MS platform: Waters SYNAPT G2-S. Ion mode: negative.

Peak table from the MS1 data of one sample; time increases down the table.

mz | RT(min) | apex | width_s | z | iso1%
545.277 | 6.67 | 1.3e3 | 10 | 1 | 44
367.175 | 6.67 | 9.0e2 | 6 | - | -
570.308 | 6.67 | 8.6e2 | 10 | - | -
483.205 | 6.67 | 7.4e2 | 9 | - | -
631.311 | 6.67 | 7.3e2 | 7 | - | -
566.236 | 6.67 | 6.6e2 | 17 | - | -
499.271 | 6.67 | 6.3e2 | 6 | - | -
588.269 | 6.67 | 5.9e2 | 7 | - | -
457.243 | 6.67 | 4.3e2 | 9 | - | -
149.024 | 6.69 | 1.8e3 | 4 | - | -
439.186 | 6.69 | 1.8e3 | 9 | - | -
401.158 | 6.69 | 1.1e3 | 13 | - | -
517.316 | 6.69 | 1.0e3 | 4 | - | -
279.122 | 6.69 | 8.0e2 | 11 | - | -
304.913 | 6.69 | 6.6e2 | 38 | - | -
583.294 | 6.69 | 5.3e2 | 7 | - | -
467.209 | 6.69 | 4.3e2 | 6 | - | -
285.040 | 6.71 | 4.3e3 | 4 | 1 | 13
435.199 | 6.71 | 2.7e3 | 4 | - | -
441.214 | 6.71 | 1.7e3 | 4 | - | -
509.217 | 6.71 | 1.1e3 | 5 | - | -
625.297 | 6.71 | 9.7e2 | 4 | - | -
505.315 | 6.71 | 5.8e2 | 11 | - | -
503.188 | 6.71 | 5.8e2 | 4 | - | -
463.198 | 6.71 | 5.6e2 | 4 | - | -
271.060 | 6.71 | 5.6e2 | 9 | - | -
213.113 | 6.72 | 3.0e3 | 4 | - | -
497.276 | 6.72 | 2.2e3 | 5 | - | -
171.103 | 6.72 | 1.8e3 | 11 | - | -
281.100 | 6.72 | 9.8e2 | 3 | - | -
327.217 | 6.72 | 7.5e2 | 9 | - | -
351.181 | 6.72 | 6.1e2 | 28 | - | -
484.205 | 6.72 | 4.3e2 | 6 | - | -
289.105 | 6.72 | 4.2e2 | 8 | - | -
319.165 | 6.74 | 2.5e3 | 3 | - | -
134.061 | 6.74 | 1.2e3 | 4 | - | -
503.301 | 6.74 | 1.2e3 | 12 | - | -
317.197 | 6.74 | 1.1e3 | 4 | - | -
665.353 | 6.74 | 8.0e2 | 5 | - | -
473.288 | 6.74 | 6.4e2 | 6 | - | -
